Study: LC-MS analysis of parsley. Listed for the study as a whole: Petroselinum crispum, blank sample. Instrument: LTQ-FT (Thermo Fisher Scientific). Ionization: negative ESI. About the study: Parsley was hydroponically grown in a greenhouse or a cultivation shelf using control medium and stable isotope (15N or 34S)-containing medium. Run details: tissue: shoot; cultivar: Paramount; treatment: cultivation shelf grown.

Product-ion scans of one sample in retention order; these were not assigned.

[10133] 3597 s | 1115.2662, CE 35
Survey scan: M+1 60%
985.4661(274)
1026.6982(965)
1027.3145(9999)
1029.1145(713)
1052.9717(210)
1071.1709(4038)

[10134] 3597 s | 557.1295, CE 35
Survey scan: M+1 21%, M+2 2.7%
349.2273(255)
471.2681(212)
513.1621(9999)

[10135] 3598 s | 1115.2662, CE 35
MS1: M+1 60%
984.7426(200)
985.5430(348)
1027.2449(7411)
1028.1962(9999)
1028.8870(552)
1030.0950(841)
1054.0422(339)
1056.3480(207)
1070.9441(2612)
1072.1619(2966)

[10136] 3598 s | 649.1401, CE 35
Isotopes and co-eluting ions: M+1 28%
305.3756(233)
452.2457(237)
517.3796(236)
571.3027(260)
574.0775(277)
586.5864(233)
603.6875(508)
605.2228(9999)
606.3006(435)
616.4421(307)
630.3304(1853)
631.4058(1582)

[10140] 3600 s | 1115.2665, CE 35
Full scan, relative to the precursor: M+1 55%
985.0042(330)
1027.1980(9999)
1029.0337(794)
1071.0237(2837)

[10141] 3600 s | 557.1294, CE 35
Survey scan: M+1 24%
349.1950(229)
513.2503(9999)

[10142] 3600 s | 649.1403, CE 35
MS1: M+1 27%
313.2402(807)
486.4768(684)
509.4044(627)
537.5171(456)
549.4707(420)
589.5406(866)
603.6855(522)
604.7291(4480)
605.3875(9999)
606.3118(464)
612.2820(406)
613.2305(438)
630.3978(872)
631.3732(2968)

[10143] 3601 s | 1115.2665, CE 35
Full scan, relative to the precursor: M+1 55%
367.2436(210)
727.0964(223)
863.0896(235)
917.6567(284)
985.4402(572)
1027.1863(7489)
1028.2837(9999)
1029.5471(1192)
1053.1455(399)
1059.7263(333)
1066.5608(442)
1071.1134(2442)
1071.9949(3691)

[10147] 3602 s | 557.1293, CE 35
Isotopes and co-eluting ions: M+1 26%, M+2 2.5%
349.1116(232)
471.1345(233)
513.2176(9999)

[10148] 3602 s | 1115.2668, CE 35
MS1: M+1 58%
659.0455(202)
863.1685(377)
985.1191(704)
1027.1294(9999)
1029.0032(944)
1070.9817(2946)

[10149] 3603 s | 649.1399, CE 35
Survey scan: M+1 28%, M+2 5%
319.2893(1471)
340.0307(1548)
359.9859(1466)
436.3997(1714)
527.2689(4904)
551.4262(1631)
587.4118(2376)
604.7381(4699)
605.4509(9999)
607.3923(1482)
613.6146(1706)
616.2032(3520)
629.6910(1546)
631.3462(4606)

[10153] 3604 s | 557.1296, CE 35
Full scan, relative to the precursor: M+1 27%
349.2556(384)
471.2872(313)
513.1819(9999)
